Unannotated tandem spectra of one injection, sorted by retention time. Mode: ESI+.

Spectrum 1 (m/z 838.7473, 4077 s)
{"msms": [[311.1882, 3], [418.5057, 3], [494.7045, 2], [517.9233, 6], [527.3699, 2], [556.4462, 5], [557.4581, 3], [582.4781, 5], [627.6261, 3], [655.5505, 6], [739.5513, 2], [740.7469, 2], [768.8590, 3], [779.6882, 100], [780.5747, 8], [782.6831, 5], [792.1366, 2], [816.8228, 2], [820.7605, 18]]}

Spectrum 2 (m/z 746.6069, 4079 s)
{"msms": [[184.0190, 100], [184.9689, 2], [461.3512, 5], [462.3727, 2], [489.4562, 17], [490.4651, 7], [517.5427, 4], [545.5514, 3], [573.5472, 9], [574.5186, 6], [601.5852, 4], [602.6683, 3], [605.5959, 17]]}

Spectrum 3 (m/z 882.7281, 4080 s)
{"msms": [[183.9692, 100], [184.9820, 14], [186.1186, 4], [321.2089, 5], [345.8188, 3], [434.4678, 3], [474.0518, 6], [475.4992, 4], [478.2762, 7], [508.8956, 7], [565.9136, 4], [590.5293, 4], [592.4171, 3], [601.6490, 3], [605.8911, 7], [627.6375, 3], [629.3772, 6], [635.7457, 4], [642.5800, 3], [674.6693, 9], [682.5553, 3], [699.8879, 6], [741.6105, 14], [795.6846, 12], [797.7349, 9], [822.6654, 6], [823.7295, 49], [836.9900, 4], [839.7795, 12], [845.8224, 7], [846.7488, 3], [851.4114, 5], [853.2388, 7], [863.5802, 4], [864.9155, 21], [865.7098, 7]]}

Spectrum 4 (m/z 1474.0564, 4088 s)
{"msms": [[325.2015, 35], [401.1483, 17], [519.4552, 16], [521.2748, 22], [533.4290, 17], [545.3686, 18], [559.4266, 35], [573.5789, 15], [579.6115, 22], [599.5789, 20], [600.6560, 18], [602.7339, 18], [663.5607, 14], [675.0866, 14], [677.4502, 21], [703.4777, 14], [852.6804, 13], [854.6104, 20], [871.6558, 22], [872.6278, 29], [873.5627, 100], [874.5925, 48], [875.6178, 71], [876.5032, 78], [880.6377, 14], [881.6859, 52], [882.8596, 25], [899.6147, 24], [1098.8070, 14], [1301.9467, 21], [1379.9329, 15], [1387.6528, 23], [1394.7743, 16], [1403.3800, 21], [1456.2163, 18], [1457.4093, 38]]}

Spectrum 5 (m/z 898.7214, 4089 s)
{"msms": [[184.0687, 49], [321.1982, 25], [438.4231, 34], [447.6733, 21], [460.3854, 17], [464.5218, 31], [488.4222, 18], [490.3892, 35], [492.4501, 23], [560.1788, 33], [569.5775, 20], [570.7161, 23], [577.7485, 36], [605.5718, 19], [615.4538, 90], [617.6465, 26], [618.5502, 23], [619.5410, 67], [621.5701, 30], [626.3646, 20], [627.7534, 16], [641.6602, 97], [647.7703, 22], [652.5135, 21], [663.4592, 19], [664.7733, 18], [795.6433, 34], [806.8391, 50], [810.0123, 27], [838.3116, 92], [839.3925, 34], [855.8618, 34], [863.0587, 20], [871.2996, 20], [880.9023, 100], [881.7629, 20]]}

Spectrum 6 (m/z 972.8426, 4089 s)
{"msms": [[369.3721, 14], [490.5519, 15], [550.5868, 28], [574.5631, 74], [648.8145, 14], [667.7822, 12], [671.6536, 17], [673.8152, 30], [689.4371, 25], [690.5064, 51], [715.4640, 14], [716.4280, 33], [717.6559, 24], [718.3547, 19], [770.3705, 19], [771.4896, 15], [774.6399, 17], [785.6232, 20], [800.5979, 42], [814.6021, 21], [850.2704, 13], [853.6222, 15], [856.8773, 14], [895.9371, 13], [899.2886, 14], [902.5265, 23], [912.7164, 46], [913.7483, 63], [914.4962, 21], [930.2861, 13], [944.5424, 20], [945.1575, 20], [946.5540, 18], [954.0424, 53], [954.8684, 100], [957.0498, 13]]}

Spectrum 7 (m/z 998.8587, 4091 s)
{"msms": [[285.3108, 2], [313.2284, 30], [427.3702, 13], [535.5305, 4], [537.5801, 100], [548.5870, 3], [551.7735, 6], [555.5944, 40], [563.6309, 15], [581.6327, 6], [590.5041, 3], [605.5253, 3], [690.1140, 2], [716.6130, 5], [717.7389, 3], [739.7587, 4], [742.7755, 4], [792.6057, 3], [815.6240, 3], [848.9891, 3], [853.8207, 3], [899.1692, 3], [908.6556, 3], [910.7946, 4], [913.2483, 3], [939.0913, 10], [939.8984, 6], [941.0167, 3], [943.0978, 3], [951.1735, 2], [952.5746, 3], [961.9375, 3], [964.0435, 7], [980.0648, 6], [981.0845, 19], [981.8811, 10]]}

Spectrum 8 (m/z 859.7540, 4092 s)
{"msms": [[124.9998, 7], [184.0731, 100], [185.0767, 17], [186.0775, 13], [187.0813, 2]]}

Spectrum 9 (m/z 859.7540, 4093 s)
{"msms": [[184.0122, 32], [185.0100, 8], [186.0748, 5], [464.3247, 3], [476.5565, 2], [561.4247, 3], [574.7092, 3], [575.6234, 2], [603.6180, 3], [604.6526, 6], [607.5660, 3], [673.6791, 2], [675.7706, 12], [717.8458, 4], [718.9209, 9], [719.7784, 100], [721.1160, 2], [773.3623, 2], [800.5795, 3], [801.7285, 4], [842.7432, 9], [843.8906, 25], [852.0887, 4]]}

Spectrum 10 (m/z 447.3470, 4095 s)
{"msms": [[141.0273, 67], [149.0415, 4], [211.1568, 2], [265.0786, 3], [275.3302, 3], [279.0913, 3], [289.2049, 100], [293.8533, 2], [307.1770, 25], [307.9898, 3], [321.1114, 3], [345.3845, 6], [382.4729, 2], [387.2454, 5], [389.3418, 3], [429.2941, 12], [431.2094, 6]]}

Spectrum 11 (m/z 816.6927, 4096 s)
{"msms": [[184.0968, 100], [212.1214, 29], [265.1539, 65], [448.3875, 27], [477.5057, 13], [489.0183, 35], [532.3867, 17], [550.5414, 40], [563.2599, 37], [565.1611, 56], [605.5425, 23], [693.6747, 32], [705.5718, 32], [718.2843, 10], [773.1281, 35], [798.8721, 36], [799.5035, 41], [800.7463, 49]]}

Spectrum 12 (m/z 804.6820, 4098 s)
{"msms": [[184.1135, 76], [286.1934, 7], [370.2670, 6], [392.3440, 13], [475.5522, 13], [502.4842, 9], [520.4785, 12], [522.4266, 5], [530.8215, 6], [536.6340, 17], [538.1190, 10], [545.7251, 6], [548.7219, 34], [575.6190, 45], [576.6545, 37], [577.9105, 10], [594.7211, 8], [595.5428, 33], [599.7416, 15], [601.3028, 17], [602.4493, 11], [603.4592, 61], [604.4998, 31], [606.6125, 20], [632.5051, 50], [660.6968, 18], [661.8500, 13], [692.0614, 18], [706.7080, 6], [716.7518, 22], [726.6311, 6], [758.9336, 21], [784.7692, 23], [785.8219, 18], [786.7573, 100], [787.5393, 26]]}

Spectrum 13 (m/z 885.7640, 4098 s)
{"msms": [[124.9999, 3], [184.0731, 100], [185.0768, 13], [186.0775, 3]]}

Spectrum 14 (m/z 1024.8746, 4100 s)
{"msms": [[313.2881, 9], [329.0444, 2], [339.3708, 16], [353.2807, 2], [388.0588, 4], [389.1516, 3], [427.2838, 18], [513.2644, 2], [563.6742, 100], [575.6624, 3], [576.9863, 2], [577.6699, 5], [581.4474, 43], [583.1177, 2], [591.7631, 3], [741.3688, 2], [742.6749, 5], [765.6768, 11], [768.5229, 2], [798.3524, 3], [806.5503, 3], [937.5032, 2], [963.1265, 2], [964.8575, 11], [965.8314, 7], [966.9136, 3], [981.9578, 6], [989.6343, 21], [1006.0182, 9], [1007.1997, 28], [1008.2104, 5], [1015.4664, 2]]}

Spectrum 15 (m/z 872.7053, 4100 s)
{"msms": [[184.0777, 100], [185.9956, 7], [213.1129, 4], [223.2735, 7], [308.1236, 7], [446.7004, 4], [490.6558, 10], [492.4319, 7], [511.1501, 9], [521.6222, 6], [537.6082, 6], [538.3925, 4], [543.4778, 8], [549.7469, 20], [552.5023, 11], [559.5994, 4], [560.4475, 6], [567.6345, 4], [571.3710, 7], [575.6200, 6], [587.1819, 18], [589.5549, 10], [603.5207, 8], [615.6235, 7], [619.5980, 20], [643.7527, 4], [646.7897, 8], [652.8892, 5], [690.4940, 4], [731.7737, 7], [786.1752, 7], [802.8325, 4], [812.4119, 19], [813.5543, 13], [826.7816, 5], [854.8975, 29]]}

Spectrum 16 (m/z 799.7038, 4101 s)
{"msms": [[307.2276, 14], [378.2648, 4], [461.2719, 9], [496.5359, 5], [505.4554, 9], [547.4953, 33], [599.7046, 4], [626.5459, 8], [679.5591, 7], [702.7314, 6], [724.5448, 13], [740.6505, 100], [741.5055, 11], [772.5027, 17], [782.0507, 14], [790.2893, 23], [794.1592, 9]]}

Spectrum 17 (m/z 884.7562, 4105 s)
{"msms": [[184.0392, 100], [184.9218, 33], [276.1783, 13], [465.2908, 13], [487.3547, 11], [506.2944, 11], [509.4323, 19], [520.4178, 30], [537.7034, 12], [551.5497, 24], [563.7231, 15], [565.4061, 65], [566.1112, 15], [569.5859, 15], [575.6168, 18], [586.6555, 20], [589.4617, 16], [601.8005, 61], [603.5842, 23], [614.7454, 27], [619.6432, 27], [629.6340, 22], [655.5143, 13], [668.5428, 12], [683.3268, 29], [728.9407, 14], [743.9425, 31], [772.5875, 11], [776.1049, 20], [798.6182, 25], [824.5830, 69], [847.7258, 13], [865.9788, 24], [867.1987, 71], [867.9705, 41], [873.5291, 17]]}

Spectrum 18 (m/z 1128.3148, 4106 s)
{"msms": [[250.0711, 3], [250.9446, 5], [265.0024, 5], [267.0298, 18], [281.0019, 32], [282.0300, 8], [325.0091, 17], [340.9616, 42], [341.9409, 11], [355.0216, 72], [356.1140, 36], [382.2783, 5], [415.0417, 6], [429.0938, 100], [430.1045, 56], [453.1171, 3], [503.1918, 34], [504.1516, 23], [578.1757, 4], [651.2857, 5], [800.2134, 4], [872.6202, 3], [874.4062, 4], [887.9510, 3], [940.7435, 3], [1035.5057, 4], [1054.8446, 4], [1068.7477, 14], [1069.7415, 25], [1072.7823, 4], [1093.1799, 8], [1095.2695, 10], [1096.1295, 5], [1111.1312, 12], [1112.1691, 39], [1112.9872, 3]]}

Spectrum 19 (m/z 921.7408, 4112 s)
{"msms": [[515.2950, 8], [548.5715, 7], [574.7167, 11], [575.6608, 13], [576.5359, 20], [577.6492, 12], [599.6315, 17], [600.6239, 15], [601.5997, 29], [602.5978, 27], [603.5927, 18], [620.6519, 4], [621.5501, 5], [622.6716, 11], [623.6049, 17], [624.9261, 14], [625.7286, 17], [626.7455, 9], [627.6949, 6], [649.6666, 5], [654.4384, 6], [668.6052, 4], [694.2219, 5], [739.7992, 15], [793.1201, 4], [835.1132, 4], [835.9979, 9], [862.7297, 15], [863.7239, 59], [880.6091, 12], [887.8263, 12], [903.9517, 8], [905.1692, 27], [905.9492, 100], [913.0609, 6], [914.1282, 5]]}

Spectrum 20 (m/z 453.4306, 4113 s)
{"msms": [[97.1321, 14], [99.0351, 13], [109.0745, 15], [112.1223, 6], [123.1334, 14], [127.1692, 17], [165.1077, 8], [169.1760, 15], [181.2132, 5], [183.0900, 6], [193.1595, 4], [197.1673, 5], [208.1910, 4], [211.2675, 4], [213.2695, 7], [221.1445, 5], [225.2402, 19], [229.2827, 4], [238.9638, 11], [281.3014, 34], [289.3040, 11], [297.3013, 5], [299.2515, 5], [308.2504, 6], [327.3271, 7], [377.6690, 10], [378.3260, 4], [379.4172, 35], [380.0741, 6], [396.2826, 4], [397.4730, 100], [398.2367, 5], [411.1278, 5], [417.4391, 5], [435.6957, 11], [436.3572, 8]]}

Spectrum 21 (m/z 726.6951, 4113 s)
{"msms": [[197.0824, 10], [313.3391, 27], [337.1493, 7], [363.2794, 9], [364.2750, 46], [365.2169, 14], [366.3149, 10], [390.2784, 28], [417.9003, 4], [426.4384, 5], [427.4518, 6], [439.5272, 5], [442.4355, 5], [453.4813, 69], [471.3161, 6], [481.4901, 6], [509.5936, 4], [517.4904, 4], [543.6663, 5], [551.7197, 6], [563.6780, 4], [565.7400, 11], [585.6029, 12], [628.6104, 5], [665.7284, 6], [666.6106, 8], [667.6464, 36], [668.5682, 7], [683.5049, 9], [687.9260, 5], [691.6791, 71], [693.1809, 5], [698.4843, 4], [699.6506, 4], [708.5598, 100], [709.6118, 65]]}

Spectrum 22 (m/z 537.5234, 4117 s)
{"msms": [[122.9985, 33], [165.0303, 18], [207.0982, 11], [224.9279, 20], [281.2778, 100], [299.3094, 8], [477.5037, 43], [478.6877, 39], [524.2391, 22], [530.2294, 39], [534.1916, 29]]}

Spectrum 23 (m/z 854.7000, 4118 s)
{"msms": [[184.1083, 39], [311.3279, 5], [396.3636, 8], [418.4086, 5], [524.6278, 6], [528.0680, 4], [544.6678, 6], [557.4211, 5], [571.5972, 8], [572.6400, 26], [574.4802, 17], [575.6462, 4], [576.6107, 7], [588.3440, 5], [590.5726, 5], [597.7218, 16], [598.5695, 48], [599.5472, 26], [600.5510, 85], [602.4838, 6], [604.7205, 6], [614.5740, 9], [615.8947, 5], [618.6970, 7], [625.6862, 5], [626.5579, 12], [642.7891, 6], [653.7516, 5], [655.7028, 5], [670.6371, 6], [729.1113, 5], [742.7548, 8], [756.6238, 13], [770.7445, 12], [795.6001, 25], [836.7777, 100]]}

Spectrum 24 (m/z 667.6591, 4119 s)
{"msms": [[191.1265, 22], [215.1478, 20], [217.2075, 24], [231.0822, 21], [257.2296, 37], [283.2360, 44], [285.1614, 21], [311.3120, 59], [312.3294, 27], [339.3472, 21], [341.3691, 24], [351.2513, 21], [355.3964, 19], [367.2411, 26], [395.4212, 24], [421.4380, 30], [435.4928, 21], [447.4371, 20], [461.4329, 24], [463.4296, 26], [475.4037, 30], [489.4122, 28], [515.5135, 20], [517.5623, 44], [531.6310, 34], [543.5863, 43], [557.4681, 38], [559.6276, 19], [571.6339, 33], [585.5739, 57], [597.6697, 23], [611.5990, 24], [625.7468, 25], [649.0325, 18], [649.6604, 100], [650.4986, 42]]}

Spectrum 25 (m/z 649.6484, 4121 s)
{"msms": [[127.1522, 12], [141.1866, 10], [151.0954, 4], [155.1999, 40], [165.1575, 3], [169.1129, 23], [183.2276, 25], [197.1085, 51], [225.2339, 54], [257.1951, 22], [281.3311, 39], [291.2308, 14], [295.3309, 14], [313.2841, 4], [347.3969, 3], [365.2291, 5], [375.4278, 100], [409.2776, 5], [520.6156, 2], [537.5555, 8], [573.8671, 4], [590.4221, 10], [631.9627, 11], [632.9438, 16]]}

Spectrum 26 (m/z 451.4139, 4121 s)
{"msms": [[97.0863, 14], [109.0688, 30], [111.1291, 9], [121.1004, 15], [123.0435, 17], [125.1389, 6], [135.1171, 11], [137.0950, 12], [147.1627, 2], [151.1392, 5], [163.1662, 15], [169.0961, 4], [177.2137, 15], [179.1781, 5], [181.1482, 3], [185.1771, 5], [191.1209, 12], [193.2267, 6], [197.1332, 4], [205.1671, 16], [207.2352, 7], [209.1597, 5], [219.1769, 6], [233.2385, 6], [237.2485, 5], [247.3061, 5], [249.1749, 2], [251.1734, 2], [263.3294, 3], [289.3094, 55], [295.3515, 2], [307.3262, 100], [340.2711, 3], [359.4074, 9], [377.3601, 8], [433.5143, 17]]}

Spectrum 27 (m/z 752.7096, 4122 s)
{"msms": [[327.8000, 5], [339.2462, 19], [361.2385, 24], [364.2380, 28], [366.3435, 4], [389.3294, 18], [390.3272, 7], [392.3671, 100], [451.3972, 3], [452.5030, 5], [453.4199, 46], [454.4726, 7], [455.4644, 3], [465.3524, 4], [471.4516, 3], [479.5727, 4], [481.5780, 4], [484.3808, 2], [507.6080, 4], [563.6601, 2], [591.5654, 3], [611.5305, 7], [628.7169, 3], [654.6715, 23], [655.5823, 7], [692.5936, 4], [693.6677, 7], [709.6141, 7], [710.5507, 4], [711.3398, 2], [717.7029, 58], [734.7585, 56], [735.6875, 54], [736.5664, 6], [744.3907, 3], [752.7186, 33]]}

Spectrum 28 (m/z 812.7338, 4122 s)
{"msms": [[263.2845, 16], [295.1603, 29], [340.2809, 19], [363.2610, 11], [418.6913, 14], [460.4129, 17], [474.1335, 12], [489.5242, 8], [490.4215, 29], [504.2791, 12], [529.3469, 32], [538.7529, 10], [544.3369, 16], [555.6541, 22], [556.5466, 23], [571.6771, 25], [572.2881, 7], [583.5869, 25], [584.6306, 13], [585.7265, 10], [591.1117, 22], [602.4252, 15], [604.3361, 11], [607.6262, 14], [610.5348, 9], [613.5567, 10], [619.5763, 10], [627.6230, 9], [632.7151, 10], [655.7172, 16], [678.7842, 8], [726.7981, 17], [753.7034, 23], [775.9952, 7], [794.6638, 100], [795.9136, 27]]}

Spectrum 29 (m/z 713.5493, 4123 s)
{"msms": [[196.9863, 100], [231.2262, 5], [237.0570, 8], [271.2881, 5], [299.2275, 5], [331.2166, 4], [339.2702, 6], [381.3148, 5], [393.4519, 6], [419.3671, 6], [439.3799, 5], [461.4753, 5], [467.3739, 6], [469.3358, 5], [481.3632, 7], [495.4948, 5], [503.5432, 14], [507.4181, 7], [509.4380, 6], [515.5169, 4], [517.5581, 17], [529.5024, 16], [535.4950, 5], [563.5782, 5], [575.4113, 7], [577.4739, 6], [579.5146, 6], [589.4524, 7], [603.4273, 11], [617.4196, 15], [631.4789, 17], [643.5593, 9], [657.5306, 9], [663.5826, 4], [681.5692, 28], [695.7045, 23]]}

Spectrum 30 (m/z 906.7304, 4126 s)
{"msms": [[184.0078, 24], [186.1682, 22], [258.1699, 18], [281.2717, 19], [311.3267, 87], [354.7155, 14], [448.3181, 15], [495.2734, 25], [521.8052, 18], [568.8308, 15], [577.6337, 32], [595.6104, 14], [596.8094, 15], [602.4404, 14], [623.8842, 46], [624.5281, 32], [626.0310, 20], [626.6524, 22], [649.5654, 17], [650.5608, 19], [651.7216, 16], [666.5826, 20], [695.6406, 18], [699.8906, 14], [717.9021, 25], [718.9119, 16], [721.8049, 31], [723.4200, 40], [750.9468, 14], [767.8390, 20], [827.7063, 14], [846.7682, 45], [847.8643, 51], [863.9792, 19], [880.1129, 15], [888.9183, 100]]}

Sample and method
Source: Homo sapiens
Instrument: LTQ Orbitrap Velos
Preparation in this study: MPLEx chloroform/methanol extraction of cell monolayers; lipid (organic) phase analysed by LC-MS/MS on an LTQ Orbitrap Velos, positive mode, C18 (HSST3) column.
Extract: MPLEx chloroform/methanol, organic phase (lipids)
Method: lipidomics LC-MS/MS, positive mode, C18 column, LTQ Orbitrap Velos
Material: cultured lung cells, lipid extract
Time: 24 h
Treatment: mock infection
Strain: Calu-3
Title: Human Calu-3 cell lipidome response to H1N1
